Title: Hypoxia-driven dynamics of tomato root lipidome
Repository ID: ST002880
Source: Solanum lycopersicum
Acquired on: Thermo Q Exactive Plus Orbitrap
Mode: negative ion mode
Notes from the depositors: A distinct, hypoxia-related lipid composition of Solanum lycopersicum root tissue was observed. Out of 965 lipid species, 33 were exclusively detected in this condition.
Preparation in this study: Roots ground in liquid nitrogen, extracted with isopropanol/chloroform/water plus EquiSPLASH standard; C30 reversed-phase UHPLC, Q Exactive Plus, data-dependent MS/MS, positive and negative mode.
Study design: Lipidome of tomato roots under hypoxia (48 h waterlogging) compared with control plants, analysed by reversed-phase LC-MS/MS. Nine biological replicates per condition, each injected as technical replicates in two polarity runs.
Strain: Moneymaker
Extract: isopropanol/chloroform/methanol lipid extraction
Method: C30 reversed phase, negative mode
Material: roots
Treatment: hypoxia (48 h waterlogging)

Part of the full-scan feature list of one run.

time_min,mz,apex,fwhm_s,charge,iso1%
15.20,115.8785,6.0e4,33,-,-
15.20,336.8555,5.8e4,13,-,-
15.20,190.9204,5.6e4,16,-,-
15.20,144.9586,5.4e4,13,-,-
15.20,206.8827,5.3e4,16,-,-
15.20,330.8568,5.1e4,10,-,-
15.22,112.9977,7.8e4,15,-,-
15.22,690.5077,5.1e4,9,-,-
15.22,680.5085,5.0e4,12,-,-
15.25,612.5209,6.6e4,14,1,38
15.30,877.4527,1.1e5,16,1,70
15.30,812.5803,5.3e4,10,1,67
15.30,519.4055,5.1e4,10,-,-
15.32,136.8904,1.2e5,31,-,-
15.35,828.4485,8.0e4,10,1,68
15.35,876.4552,6.7e4,13,-,-
15.37,773.5336,2.2e5,15,1,49
15.39,567.3821,3.3e5,10,1,45
15.39,778.5602,1.8e5,13,1,43
15.41,134.8934,2.9e5,30,-,-
15.41,702.5083,1.5e5,13,1,58
15.41,951.5132,1.2e5,10,1,86
15.41,770.5344,7.8e4,13,-,-
15.44,157.8999,7.5e4,21,-,-
15.47,112.9800,1.6e5,15,-,-
15.47,766.5396,1.5e5,9,1,45
15.47,954.6593,1.4e5,9,1,61
15.47,643.1785,1.4e5,9,-,-
15.47,582.5101,1.0e5,12,1,48
15.47,937.6104,9.2e4,9,1,60
15.47,112.9976,7.3e4,14,-,-
15.47,336.8557,6.7e4,6,-,-
15.47,709.5519,5.8e4,9,-,-
15.49,761.5338,5.2e5,11,1,44
15.49,226.9780,1.1e5,11,-,-
15.49,128.9272,8.1e4,9,-,-
15.49,303.8985,7.3e4,9,-,-
15.49,228.9053,5.6e4,13,-,-
15.49,115.9235,5.1e4,10,-,-
15.57,523.3558,1.0e5,9,1,41
15.60,842.5916,5.0e5,12,1,45
15.63,953.5057,5.4e4,12,1,54
15.67,601.3432,3.9e5,10,1,34
15.67,112.9441,9.3e4,12,-,-
15.68,788.5469,1.1e5,10,1,38
15.68,787.5506,9.1e4,13,-,-
15.70,145.0494,4.2e5,57,-,-
15.70,863.5654,7.9e4,7,1,47
15.72,112.9800,1.7e5,13,-,-
15.72,856.6072,6.2e4,9,-,-
15.74,825.5735,4.9e5,10,1,50
15.77,121.0281,2.7e5,179,-,-
15.77,258.9007,6.5e4,7,-,-
15.79,113.0243,7.8e4,36,-,-
15.79,340.8595,6.8e4,41,-,-
15.82,180.9725,1.1e5,43,-,-
15.84,146.9223,2.9e5,54,-,-
15.84,551.1986,2.3e5,42,1,33
15.84,127.0386,7.5e4,7,-,-
15.89,979.5209,6.1e4,18,1,56
15.91,112.9460,1.5e5,16,-,-
15.93,989.6416,2.9e5,11,1,55
15.96,812.5450,3.2e5,14,1,55
15.96,690.5080,2.6e5,9,1,40
15.96,597.1885,2.4e5,31,-,-
15.96,215.1283,5.1e4,43,-,-
15.99,112.9802,1.8e5,32,-,-
15.99,147.9200,1.8e5,104,-,-
15.99,341.8572,1.4e5,31,-,-
15.99,158.9805,7.5e4,13,-,-
15.99,257.9084,7.3e4,35,-,-
15.99,158.9669,6.7e4,14,-,-
16.02,133.9223,4.8e5,16,1,13
16.02,189.9203,4.7e5,20,-,-
16.02,749.5338,4.2e5,10,1,49
16.02,114.9327,4.1e5,16,-,-
16.02,145.9301,3.0e5,18,-,-
16.02,226.9780,2.9e5,16,-,-
16.02,218.8774,1.4e5,22,-,-
16.02,118.9351,1.1e5,16,-,-
16.02,127.0387,9.5e4,19,-,-
16.02,210.9158,9.3e4,14,-,-
16.02,644.1804,9.0e4,16,-,-
16.02,407.1686,8.8e4,19,-,-
16.02,673.4811,8.1e4,26,1,34
16.02,334.8546,8.0e4,11,-,-
16.02,201.8583,7.7e4,11,-,-
16.02,115.9234,7.3e4,9,-,-
16.02,228.9053,6.9e4,20,-,-
16.02,343.8525,6.1e4,26,-,-
16.02,146.9378,6.0e4,16,-,-
16.02,116.9312,5.4e4,13,-,-
16.04,101.9323,4.1e5,16,1,5
16.04,200.8581,3.6e5,11,-,-
16.04,134.8934,3.2e5,11,-,-
16.04,219.8781,1.9e5,23,-,-
16.04,199.8503,1.9e5,11,-,-
16.04,216.8791,1.8e5,30,-,-
16.04,303.8984,1.5e5,13,1,23
16.04,224.8798,1.3e5,32,-,-
